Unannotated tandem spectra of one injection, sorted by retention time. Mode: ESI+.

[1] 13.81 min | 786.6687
<peaks>
60.0824 ... 0.08
71.0747 ... 0.04
86.0983 ... 0.38
98.9860 ... 0.03
104.1089 ... 0.03
125.0018 ... 0.24
184.0760 ... 1.00
</peaks>

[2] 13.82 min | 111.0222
<peaks>
69.0252 ... 0.05
80.0387 ... 0.05
87.0060 ... 0.17
88.0061 ... 1.00
97.0115 ... 0.70
99.0150 ... 0.08
100.0131 ... 0.11
</peaks>

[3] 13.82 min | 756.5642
<peaks>
60.0824 ... 0.09
71.0747 ... 0.04
86.0983 ... 0.41
98.9860 ... 0.03
104.1088 ... 0.03
125.0018 ... 0.24
184.0760 ... 1.00
756.5637 ... 0.60
</peaks>

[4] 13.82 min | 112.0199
<peaks>
56.9969 ... 0.06
87.0745 ... 0.06
88.0062 ... 0.11
89.0037 ... 1.00
97.0115 ... 0.08
98.0091 ... 0.86
100.0130 ... 0.12
</peaks>

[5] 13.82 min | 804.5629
<peaks>
57.0716 ... 0.04
60.0825 ... 0.05
67.0560 ... 0.04
71.0747 ... 0.06
71.0872 ... 0.03
81.0717 ... 0.03
86.0983 ... 0.37
91.0561 ... 0.04
95.0873 ... 0.03
125.0018 ... 0.12
146.9839 ... 0.19
184.0760 ... 0.42
621.4933 ... 0.03
804.5623 ... 1.00
</peaks>

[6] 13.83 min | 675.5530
<peaks>
60.0825 ... 0.08
71.0747 ... 0.03
86.0983 ... 0.35
98.9861 ... 0.02
104.1089 ... 0.03
125.0018 ... 0.24
184.0760 ... 1.00
675.5526 ... 0.51
</peaks>

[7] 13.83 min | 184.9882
<peaks>
74.9394 ... 0.10
98.9632 ... 0.11
114.9582 ... 0.61
115.9660 ... 0.51
116.9739 ... 1.00
117.9817 ... 0.33
132.9688 ... 0.60
133.9766 ... 0.24
139.9899 ... 0.27
140.9980 ... 0.11
148.9642 ... 0.10
155.9849 ... 0.12
161.9719 ... 0.32
184.9883 ... 0.11
</peaks>

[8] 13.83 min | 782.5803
<peaks>
60.0825 ... 0.09
71.0746 ... 0.03
86.0983 ... 0.40
98.9860 ... 0.04
104.1089 ... 0.03
125.0018 ... 0.27
184.0760 ... 1.00
782.5795 ... 0.57
</peaks>

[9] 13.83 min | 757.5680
<peaks>
60.0824 ... 0.10
71.0747 ... 0.04
86.0983 ... 0.43
87.1016 ... 0.03
98.9859 ... 0.04
104.1089 ... 0.02
125.0018 ... 0.29
184.0760 ... 1.00
185.0795 ... 0.07
757.5688 ... 0.30
</peaks>

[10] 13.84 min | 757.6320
<peaks>
60.0825 ... 0.09
71.0747 ... 0.04
86.0983 ... 0.41
87.1015 ... 0.02
98.9860 ... 0.03
104.1089 ... 0.03
125.0018 ... 0.26
184.0760 ... 1.00
185.0795 ... 0.07
</peaks>

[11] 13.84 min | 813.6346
<peaks>
60.0824 ... 0.08
71.0747 ... 0.04
86.0983 ... 0.38
98.9860 ... 0.03
104.1089 ... 0.03
125.0018 ... 0.24
184.0760 ... 1.00
185.0794 ... 0.03
</peaks>

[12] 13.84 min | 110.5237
<peaks>
72.9389 ... 0.03
78.0006 ... 0.08
87.0059 ... 1.00
88.0061 ... 0.13
96.0112 ... 0.12
97.0114 ... 0.11
</peaks>

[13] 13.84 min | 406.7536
<peaks>
55.0558 ... 0.06
57.0715 ... 0.14
60.0824 ... 0.06
69.0715 ... 0.07
71.0873 ... 0.09
82.0669 ... 0.07
86.0983 ... 0.36
125.0018 ... 0.23
184.0760 ... 1.00
262.2566 ... 0.13
264.2721 ... 0.20
335.1706 ... 0.11
397.3373 ... 0.08
398.3459 ... 0.18
</peaks>

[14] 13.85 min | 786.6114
<peaks>
60.0824 ... 0.09
71.0747 ... 0.04
86.0983 ... 0.41
98.9860 ... 0.04
104.1089 ... 0.03
125.0018 ... 0.25
184.0760 ... 1.00
786.6097 ... 0.65
</peaks>

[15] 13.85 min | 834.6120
<peaks>
60.0825 ... 0.09
71.0747 ... 0.04
86.0983 ... 0.42
98.9860 ... 0.04
104.1088 ... 0.02
125.0018 ... 0.25
184.0760 ... 1.00
834.6108 ... 0.52
</peaks>

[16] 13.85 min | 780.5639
<peaks>
57.0715 ... 0.03
60.0824 ... 0.09
67.0560 ... 0.04
71.0747 ... 0.07
71.0873 ... 0.02
81.0717 ... 0.04
86.0983 ... 0.48
95.0874 ... 0.04
98.9860 ... 0.03
104.1090 ... 0.03
125.0018 ... 0.25
146.9839 ... 0.16
184.0760 ... 0.98
780.5630 ... 1.00
</peaks>

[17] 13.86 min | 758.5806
<peaks>
60.0825 ... 0.08
71.0747 ... 0.04
86.0983 ... 0.37
98.9861 ... 0.03
104.1089 ... 0.03
125.0018 ... 0.23
184.0760 ... 1.00
758.5793 ... 0.60
</peaks>

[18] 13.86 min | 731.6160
<peaks>
60.0825 ... 0.08
71.0747 ... 0.03
86.0983 ... 0.37
98.9861 ... 0.03
104.1089 ... 0.03
125.0018 ... 0.25
184.0760 ... 1.00
731.6170 ... 0.60
</peaks>

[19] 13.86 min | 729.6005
<peaks>
60.0824 ... 0.08
71.0747 ... 0.03
86.0982 ... 0.37
98.9860 ... 0.03
104.1089 ... 0.03
125.0017 ... 0.25
184.0760 ... 1.00
729.6002 ... 0.56
</peaks>

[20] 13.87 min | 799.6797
<peaks>
60.0825 ... 0.08
71.0747 ... 0.04
86.0983 ... 0.42
98.9861 ... 0.03
104.1089 ... 0.04
125.0018 ... 0.25
184.0760 ... 1.00
185.0794 ... 0.02
799.6842 ... 0.43
</peaks>

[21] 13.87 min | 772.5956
<peaks>
60.0824 ... 0.09
71.0747 ... 0.04
86.0983 ... 0.39
98.9860 ... 0.03
104.1089 ... 0.03
125.0018 ... 0.24
184.0760 ... 1.00
772.6014 ... 0.47
</peaks>

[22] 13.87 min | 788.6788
<peaks>
60.0824 ... 0.09
71.0746 ... 0.04
86.0982 ... 0.39
87.1015 ... 0.03
98.9860 ... 0.03
104.1089 ... 0.03
125.0018 ... 0.24
184.0760 ... 1.00
185.0795 ... 0.09
186.0803 ... 0.03
</peaks>

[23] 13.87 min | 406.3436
<peaks>
55.0559 ... 0.08
57.0715 ... 0.13
60.0824 ... 0.08
69.0716 ... 0.08
71.0747 ... 0.06
71.0874 ... 0.07
82.0669 ... 0.06
86.0983 ... 0.44
125.0017 ... 0.20
184.0759 ... 1.00
262.2567 ... 0.20
335.1711 ... 0.18
376.1988 ... 0.05
397.3373 ... 0.13
</peaks>

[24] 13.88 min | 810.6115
<peaks>
60.0824 ... 0.09
71.0747 ... 0.04
86.0983 ... 0.40
98.9860 ... 0.03
104.1089 ... 0.03
125.0018 ... 0.24
184.0760 ... 1.00
810.6106 ... 0.57
</peaks>

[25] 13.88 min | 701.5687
<peaks>
60.0824 ... 0.08
71.0747 ... 0.03
86.0982 ... 0.33
98.9858 ... 0.02
104.1088 ... 0.03
125.0018 ... 0.23
184.0760 ... 1.00
701.5685 ... 0.55
</peaks>

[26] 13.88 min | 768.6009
<peaks>
57.0715 ... 0.04
60.0824 ... 0.10
67.0559 ... 0.02
71.0747 ... 0.04
71.0872 ... 0.02
86.0983 ... 0.41
91.0561 ... 0.02
95.0872 ... 0.02
98.9859 ... 0.03
104.1088 ... 0.03
125.0018 ... 0.26
184.0760 ... 1.00
627.5430 ... 0.06
768.5974 ... 0.60
</peaks>

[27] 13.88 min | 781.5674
<peaks>
57.0715 ... 0.03
60.0824 ... 0.10
67.0559 ... 0.04
71.0747 ... 0.07
81.0716 ... 0.03
86.0982 ... 0.52
87.1015 ... 0.06
98.9860 ... 0.04
104.1088 ... 0.03
125.0017 ... 0.26
146.9838 ... 0.15
184.0759 ... 0.89
185.0796 ... 0.09
781.5650 ... 1.00
</peaks>

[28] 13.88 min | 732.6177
<peaks>
60.0824 ... 0.09
71.0746 ... 0.04
86.0982 ... 0.39
98.9860 ... 0.03
104.1088 ... 0.03
125.0017 ... 0.25
184.0759 ... 1.00
185.0794 ... 0.04
</peaks>

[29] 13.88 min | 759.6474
<peaks>
60.0824 ... 0.08
71.0746 ... 0.04
86.0982 ... 0.33
87.1014 ... 0.04
98.9859 ... 0.03
104.1089 ... 0.03
125.0017 ... 0.24
184.0759 ... 1.00
185.0795 ... 0.13
</peaks>

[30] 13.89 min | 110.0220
<peaks>
72.9390 ... 0.03
78.0004 ... 0.09
87.0059 ... 1.00
96.0112 ... 0.15
110.0219 ... 0.08
</peaks>

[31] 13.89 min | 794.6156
<peaks>
60.0824 ... 0.09
71.0747 ... 0.04
86.0983 ... 0.43
98.9859 ... 0.04
104.1088 ... 0.03
125.0018 ... 0.26
184.0760 ... 1.00
794.6146 ... 0.61
</peaks>

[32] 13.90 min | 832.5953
<peaks>
56.0510 ... 0.02
57.0716 ... 0.02
60.0825 ... 0.09
71.0747 ... 0.07
81.0716 ... 0.02
86.0982 ... 0.52
91.0560 ... 0.03
95.0875 ... 0.02
98.9861 ... 0.04
104.1090 ... 0.03
125.0017 ... 0.26
146.9838 ... 0.14
184.0759 ... 0.98
832.5930 ... 1.00
</peaks>

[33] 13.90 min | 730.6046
<peaks>
60.0824 ... 0.09
71.0746 ... 0.03
86.0982 ... 0.36
87.1015 ... 0.03
98.9859 ... 0.03
104.1088 ... 0.03
125.0017 ... 0.26
184.0760 ... 1.00
185.0795 ... 0.10
730.6107 ... 0.41
</peaks>

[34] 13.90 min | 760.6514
<peaks>
60.0824 ... 0.08
71.0747 ... 0.03
86.0982 ... 0.38
98.9859 ... 0.03
104.1089 ... 0.02
125.0018 ... 0.26
184.0760 ... 1.00
185.0794 ... 0.04
</peaks>

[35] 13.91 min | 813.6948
<peaks>
60.0824 ... 0.07
71.0746 ... 0.04
86.0982 ... 0.36
98.9860 ... 0.03
104.1088 ... 0.03
125.0018 ... 0.23
184.0760 ... 1.00
185.0793 ... 0.03
813.7015 ... 0.46
</peaks>

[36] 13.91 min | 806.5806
<peaks>
60.0824 ... 0.10
71.0746 ... 0.05
86.0982 ... 0.41
98.9861 ... 0.04
104.1089 ... 0.03
125.0017 ... 0.26
184.0759 ... 1.00
806.5790 ... 0.74
</peaks>

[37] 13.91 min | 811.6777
<peaks>
60.0824 ... 0.08
71.0747 ... 0.04
86.0982 ... 0.40
87.1016 ... 0.03
98.9860 ... 0.04
104.1089 ... 0.03
125.0017 ... 0.26
184.0760 ... 1.00
185.0794 ... 0.08
</peaks>

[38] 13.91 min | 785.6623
<peaks>
60.0824 ... 0.08
71.0746 ... 0.03
86.0982 ... 0.38
87.1015 ... 0.03
98.9860 ... 0.04
104.1089 ... 0.03
125.0017 ... 0.25
184.0759 ... 1.00
185.0795 ... 0.09
</peaks>

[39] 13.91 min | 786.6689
<peaks>
60.0824 ... 0.09
71.0747 ... 0.03
86.0982 ... 0.37
98.9860 ... 0.03
104.1089 ... 0.03
125.0017 ... 0.24
184.0760 ... 1.00
</peaks>

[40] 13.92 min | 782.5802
<peaks>
60.0824 ... 0.08
71.0746 ... 0.04
86.0982 ... 0.36
98.9860 ... 0.03
104.1089 ... 0.03
125.0017 ... 0.23
184.0760 ... 1.00
782.5793 ... 0.58
</peaks>

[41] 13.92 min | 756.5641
<peaks>
60.0824 ... 0.09
71.0747 ... 0.04
86.0982 ... 0.42
98.9859 ... 0.03
104.1088 ... 0.03
125.0017 ... 0.26
184.0759 ... 1.00
756.5633 ... 0.65
</peaks>

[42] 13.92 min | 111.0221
<peaks>
87.0060 ... 0.30
88.0061 ... 1.00
97.0114 ... 0.78
99.0149 ... 0.10
100.0137 ... 0.07
111.0218 ... 0.10
</peaks>

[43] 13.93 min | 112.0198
<peaks>
65.9367 ... 0.07
88.0059 ... 0.09
89.0038 ... 0.90
97.0113 ... 0.09
98.0091 ... 1.00
100.0130 ... 0.10
107.0147 ... 0.09
112.0197 ... 0.14
</peaks>

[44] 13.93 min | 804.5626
<peaks>
57.0715 ... 0.05
60.0824 ... 0.05
67.0560 ... 0.04
71.0748 ... 0.07
71.0873 ... 0.03
81.0717 ... 0.04
86.0982 ... 0.40
91.0560 ... 0.04
95.0872 ... 0.04
125.0018 ... 0.14
146.9839 ... 0.22
184.0759 ... 0.45
621.4935 ... 0.03
804.5617 ... 1.00
</peaks>

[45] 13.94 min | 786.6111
<peaks>
60.0824 ... 0.09
71.0747 ... 0.04
86.0983 ... 0.37
98.9861 ... 0.03
104.1090 ... 0.02
125.0018 ... 0.23
184.0760 ... 1.00
786.6099 ... 0.60
</peaks>

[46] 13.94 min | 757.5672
<peaks>
60.0824 ... 0.08
71.0747 ... 0.05
86.0983 ... 0.39
87.1016 ... 0.03
98.9860 ... 0.03
104.1090 ... 0.03
125.0018 ... 0.25
184.0760 ... 1.00
185.0796 ... 0.07
757.5695 ... 0.32
</peaks>

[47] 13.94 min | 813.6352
<peaks>
60.0825 ... 0.08
71.0747 ... 0.03
86.0982 ... 0.34
98.9861 ... 0.03
104.1089 ... 0.03
125.0018 ... 0.22
184.0760 ... 1.00
185.0796 ... 0.03
</peaks>

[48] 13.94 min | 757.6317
<peaks>
60.0824 ... 0.08
71.0746 ... 0.04
86.0982 ... 0.39
87.1015 ... 0.02
98.9860 ... 0.03
104.1087 ... 0.03
125.0018 ... 0.25
184.0760 ... 1.00
185.0795 ... 0.07
</peaks>

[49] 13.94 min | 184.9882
<peaks>
74.9393 ... 0.11
98.9632 ... 0.12
114.9582 ... 0.61
115.9660 ... 0.45
116.9738 ... 1.00
117.9817 ... 0.36
132.9688 ... 0.59
133.9766 ... 0.22
139.9897 ... 0.30
148.9639 ... 0.10
155.9849 ... 0.16
156.9928 ... 0.13
161.9719 ... 0.27
184.9882 ... 0.14
</peaks>

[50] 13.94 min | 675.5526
<peaks>
60.0824 ... 0.09
71.0747 ... 0.03
86.0982 ... 0.37
98.9860 ... 0.03
104.1089 ... 0.02
125.0018 ... 0.22
184.0760 ... 1.00
675.5522 ... 0.47
</peaks>

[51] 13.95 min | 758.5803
<peaks>
60.0824 ... 0.09
71.0746 ... 0.04
86.0982 ... 0.37
98.9860 ... 0.03
104.1088 ... 0.03
125.0017 ... 0.24
184.0759 ... 1.00
758.5788 ... 0.62
</peaks>

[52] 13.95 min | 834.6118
<peaks>
60.0824 ... 0.08
71.0746 ... 0.04
86.0982 ... 0.40
98.9860 ... 0.04
104.1089 ... 0.03
125.0017 ... 0.27
184.0759 ... 1.00
834.6104 ... 0.63
</peaks>

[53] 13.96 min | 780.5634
<peaks>
57.0715 ... 0.04
60.0825 ... 0.07
67.0559 ... 0.05
71.0747 ... 0.06
71.0873 ... 0.02
81.0716 ... 0.05
86.0982 ... 0.49
95.0874 ... 0.04
98.9858 ... 0.03
104.1087 ... 0.02
125.0017 ... 0.23
146.9837 ... 0.22
184.0759 ... 0.88
780.5624 ... 1.00
</peaks>

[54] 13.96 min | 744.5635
<peaks>
57.0715 ... 0.02
60.0824 ... 0.09
67.0560 ... 0.03
71.0747 ... 0.04
81.0716 ... 0.03
86.0983 ... 0.41
95.0873 ... 0.03
98.9860 ... 0.03
104.1089 ... 0.03
125.0018 ... 0.25
184.0760 ... 1.00
603.5416 ... 0.06
</peaks>

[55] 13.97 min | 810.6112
<peaks>
60.0825 ... 0.09
71.0747 ... 0.04
86.0982 ... 0.38
98.9860 ... 0.04
104.1089 ... 0.03
125.0018 ... 0.24
184.0760 ... 1.00
810.6106 ... 0.58
</peaks>

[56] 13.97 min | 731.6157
<peaks>
60.0824 ... 0.08
71.0747 ... 0.03
86.0983 ... 0.36
98.9860 ... 0.02
104.1090 ... 0.03
125.0018 ... 0.23
184.0760 ... 1.00
731.6174 ... 0.54
</peaks>

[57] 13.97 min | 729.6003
<peaks>
60.0824 ... 0.08
71.0747 ... 0.03
86.0982 ... 0.36
98.9861 ... 0.03
104.1088 ... 0.02
125.0018 ... 0.23
184.0759 ... 1.00
729.5998 ... 0.51
</peaks>

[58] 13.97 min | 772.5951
<peaks>
60.0824 ... 0.09
71.0747 ... 0.04
86.0982 ... 0.39
98.9860 ... 0.03
104.1087 ... 0.03
125.0017 ... 0.24
184.0759 ... 1.00
772.6012 ... 0.48
</peaks>

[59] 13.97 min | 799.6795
<peaks>
60.0824 ... 0.08
71.0746 ... 0.05
86.0982 ... 0.41
98.9860 ... 0.03
104.1087 ... 0.03
125.0017 ... 0.26
184.0759 ... 1.00
185.0794 ... 0.03
799.6840 ... 0.41
</peaks>

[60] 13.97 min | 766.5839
<peaks>
57.0715 ... 0.03
60.0824 ... 0.09
67.0559 ... 0.03
71.0746 ... 0.05
81.0715 ... 0.02
86.0982 ... 0.42
91.0561 ... 0.02
95.0874 ... 0.03
98.9860 ... 0.04
104.1088 ... 0.03
125.0017 ... 0.25
184.0759 ... 1.00
625.5270 ... 0.05
766.5825 ... 0.61
</peaks>

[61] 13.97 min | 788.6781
<peaks>
60.0824 ... 0.09
71.0747 ... 0.04
86.0982 ... 0.37
87.1016 ... 0.03
98.9860 ... 0.03
104.1088 ... 0.03
125.0018 ... 0.24
184.0760 ... 1.00
185.0794 ... 0.09
186.0804 ... 0.03
</peaks>

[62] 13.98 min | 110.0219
<peaks>
78.0004 ... 0.08
87.0058 ... 1.00
96.0112 ... 0.11
96.9473 ... 0.02
99.0151 ... 0.03
110.0218 ... 0.07
</peaks>

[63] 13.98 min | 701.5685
<peaks>
60.0824 ... 0.08
71.0746 ... 0.03
86.0982 ... 0.35
98.9860 ... 0.03
104.1088 ... 0.03
125.0017 ... 0.22
184.0760 ... 1.00
701.5684 ... 0.54
</peaks>

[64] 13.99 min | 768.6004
<peaks>
57.0715 ... 0.03
60.0824 ... 0.09
67.0559 ... 0.02
71.0747 ... 0.04
71.0872 ... 0.02
86.0982 ... 0.40
91.0560 ... 0.02
95.0874 ... 0.02
98.9860 ... 0.03
104.1088 ... 0.03
125.0017 ... 0.23
184.0759 ... 1.00
627.5427 ... 0.06
768.5967 ... 0.65
</peaks>

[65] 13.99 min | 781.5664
<peaks>
57.0715 ... 0.03
60.0824 ... 0.06
67.0559 ... 0.04
71.0746 ... 0.05
81.0716 ... 0.05
86.0982 ... 0.38
87.1015 ... 0.05
95.0872 ... 0.04
98.9858 ... 0.02
125.0017 ... 0.20
146.9839 ... 0.19
184.0759 ... 0.70
185.0793 ... 0.09
781.5646 ... 1.00
</peaks>

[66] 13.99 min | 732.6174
<peaks>
60.0824 ... 0.08
71.0746 ... 0.03
86.0982 ... 0.36
98.9859 ... 0.03
104.1088 ... 0.03
125.0017 ... 0.23
184.0759 ... 1.00
185.0796 ... 0.04
</peaks>

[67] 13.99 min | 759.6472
<peaks>
60.0824 ... 0.09
71.0747 ... 0.04
86.0982 ... 0.39
87.1015 ... 0.04
98.9860 ... 0.04
104.1089 ... 0.02
125.0018 ... 0.27
184.0760 ... 1.00
185.0795 ... 0.13
</peaks>

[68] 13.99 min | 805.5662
<peaks>
57.0714 ... 0.04
60.0824 ... 0.05
67.0559 ... 0.04
71.0747 ... 0.06
81.0716 ... 0.05
86.0983 ... 0.43
87.1013 ... 0.04
91.0561 ... 0.03
95.0874 ... 0.04
125.0018 ... 0.15
146.9838 ... 0.22
184.0760 ... 0.58
185.0794 ... 0.05
805.5627 ... 1.00
</peaks>

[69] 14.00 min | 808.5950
<peaks>
60.0824 ... 0.09
71.0747 ... 0.04
86.0982 ... 0.40
98.9861 ... 0.04
104.1090 ... 0.03
125.0017 ... 0.26
146.9839 ... 0.03
184.0759 ... 1.00
185.0795 ... 0.02
808.5933 ... 0.72
</peaks>

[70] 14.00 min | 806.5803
<peaks>
60.0824 ... 0.09
71.0747 ... 0.04
86.0982 ... 0.39
98.9860 ... 0.03
104.1089 ... 0.02
125.0018 ... 0.23
146.9841 ... 0.02
184.0759 ... 1.00
806.5790 ... 0.66
</peaks>

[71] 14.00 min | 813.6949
<peaks>
60.0824 ... 0.09
71.0746 ... 0.04
86.0982 ... 0.40
98.9860 ... 0.03
104.1089 ... 0.03
125.0017 ... 0.24
184.0760 ... 1.00
185.0795 ... 0.03
813.7013 ... 0.43
</peaks>

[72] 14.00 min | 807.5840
<peaks>
60.0824 ... 0.10
71.0747 ... 0.05
86.0983 ... 0.42
87.1014 ... 0.04
98.9860 ... 0.04
104.1089 ... 0.03
125.0018 ... 0.27
146.9838 ... 0.02
184.0760 ... 1.00
185.0795 ... 0.13
807.5820 ... 0.79
</peaks>

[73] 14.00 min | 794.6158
<peaks>
60.0824 ... 0.09
71.0746 ... 0.04
86.0982 ... 0.37
98.9860 ... 0.03
104.1088 ... 0.03
125.0017 ... 0.23
184.0760 ... 1.00
794.6140 ... 0.59
</peaks>

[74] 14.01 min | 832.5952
<peaks>
57.0715 ... 0.03
60.0825 ... 0.07
67.0559 ... 0.02
71.0747 ... 0.07
81.0717 ... 0.02
86.0983 ... 0.45
91.0556 ... 0.02
95.0872 ... 0.02
98.9859 ... 0.03
104.1088 ... 0.02
125.0018 ... 0.20
146.9839 ... 0.15
184.0760 ... 0.81
832.5928 ... 1.00
</peaks>

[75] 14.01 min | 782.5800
<peaks>
60.0824 ... 0.08
71.0746 ... 0.03
86.0982 ... 0.34
98.9860 ... 0.02
104.1086 ... 0.02
125.0017 ... 0.22
184.0759 ... 1.00
782.5793 ... 0.63
</peaks>

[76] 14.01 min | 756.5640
<peaks>
60.0824 ... 0.08
71.0746 ... 0.04
86.0982 ... 0.36
98.9860 ... 0.03
125.0017 ... 0.22
184.0759 ... 1.00
756.5633 ... 0.70
</peaks>

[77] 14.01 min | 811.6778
<peaks>
60.0824 ... 0.09
71.0747 ... 0.04
86.0983 ... 0.41
87.1015 ... 0.03
98.9859 ... 0.04
104.1089 ... 0.03
125.0018 ... 0.27
184.0760 ... 1.00
185.0795 ... 0.08
</peaks>

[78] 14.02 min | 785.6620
<peaks>
60.0824 ... 0.09
71.0747 ... 0.04
86.0982 ... 0.40
87.1015 ... 0.04
98.9860 ... 0.03
104.1089 ... 0.03
125.0018 ... 0.26
184.0760 ... 1.00
185.0795 ... 0.09
</peaks>

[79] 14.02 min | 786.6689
<peaks>
60.0824 ... 0.08
71.0746 ... 0.04
86.0982 ... 0.36
98.9860 ... 0.03
104.1089 ... 0.02
125.0017 ... 0.22
184.0760 ... 1.00
</peaks>

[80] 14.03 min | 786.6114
<peaks>
60.0824 ... 0.08
71.0747 ... 0.04
86.0982 ... 0.35
98.9860 ... 0.03
104.1089 ... 0.03
125.0017 ... 0.23
184.0760 ... 1.00
786.6093 ... 0.50
</peaks>

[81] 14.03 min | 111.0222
<peaks>
87.0058 ... 0.25
88.0060 ... 1.00
97.0115 ... 0.83
98.0087 ... 0.07
99.0151 ... 0.20
100.0128 ... 0.06
106.0165 ... 0.05
111.0221 ... 0.18
</peaks>

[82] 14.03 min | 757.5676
<peaks>
60.0824 ... 0.08
71.0747 ... 0.03
86.0982 ... 0.38
87.1014 ... 0.03
98.9860 ... 0.03
104.1090 ... 0.03
125.0018 ... 0.25
184.0760 ... 1.00
185.0795 ... 0.08
757.5686 ... 0.30
</peaks>

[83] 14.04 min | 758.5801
<peaks>
60.0824 ... 0.08
71.0747 ... 0.03
86.0982 ... 0.35
98.9860 ... 0.03
104.1089 ... 0.03
125.0017 ... 0.23
184.0760 ... 1.00
758.5790 ... 0.79
</peaks>

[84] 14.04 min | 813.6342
<peaks>
60.0824 ... 0.09
71.0747 ... 0.04
86.0982 ... 0.41
98.9860 ... 0.03
104.1088 ... 0.03
125.0018 ... 0.26
184.0760 ... 1.00
185.0795 ... 0.03
</peaks>

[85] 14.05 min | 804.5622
<peaks>
57.0716 ... 0.05
60.0824 ... 0.04
67.0560 ... 0.04
71.0747 ... 0.06
71.0872 ... 0.04
81.0717 ... 0.04
86.0982 ... 0.36
91.0560 ... 0.05
93.0718 ... 0.03
95.0874 ... 0.04
125.0018 ... 0.11
146.9838 ... 0.24
184.0759 ... 0.39
804.5616 ... 1.00
</peaks>

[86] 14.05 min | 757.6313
<peaks>
60.0824 ... 0.09
71.0746 ... 0.04
86.0982 ... 0.39
87.1014 ... 0.02
98.9859 ... 0.03
104.1089 ... 0.03
125.0018 ... 0.26
184.0760 ... 1.00
185.0795 ... 0.07
</peaks>

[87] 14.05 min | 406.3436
<peaks>
55.0559 ... 0.08
57.0715 ... 0.11
60.0824 ... 0.07
67.0559 ... 0.06
69.0716 ... 0.08
71.0746 ... 0.05
71.0872 ... 0.06
86.0982 ... 0.40
125.0018 ... 0.19
184.0760 ... 1.00
262.2566 ... 0.19
335.1713 ... 0.15
397.3380 ... 0.17
397.8397 ... 0.09
</peaks>

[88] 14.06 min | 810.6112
<peaks>
60.0825 ... 0.08
71.0747 ... 0.04
86.0983 ... 0.39
98.9860 ... 0.03
104.1089 ... 0.03
125.0018 ... 0.24
184.0760 ... 1.00
810.6108 ... 0.54
</peaks>

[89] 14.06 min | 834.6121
<peaks>
60.0824 ... 0.10
71.0747 ... 0.05
86.0983 ... 0.48
98.9861 ... 0.04
104.1089 ... 0.03
125.0018 ... 0.29
184.0760 ... 1.00
834.6103 ... 0.52
</peaks>

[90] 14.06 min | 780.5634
<peaks>
55.0558 ... 0.02
57.0715 ... 0.05
60.0824 ... 0.04
67.0559 ... 0.06
71.0747 ... 0.05
71.0873 ... 0.04
81.0717 ... 0.06
86.0983 ... 0.37
95.0874 ... 0.06
109.1029 ... 0.02
125.0018 ... 0.13
146.9839 ... 0.29
184.0760 ... 0.54
780.5624 ... 1.00
</peaks>

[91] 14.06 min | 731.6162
<peaks>
60.0824 ... 0.08
71.0747 ... 0.03
86.0982 ... 0.38
98.9860 ... 0.03
104.1088 ... 0.02
125.0018 ... 0.22
184.0760 ... 1.00
731.6183 ... 0.50
</peaks>

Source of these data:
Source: Homo sapiens
Study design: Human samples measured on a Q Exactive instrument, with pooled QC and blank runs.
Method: Q Exactive
Project: data grenoble-08-06-2020-blabla
Tags: chu
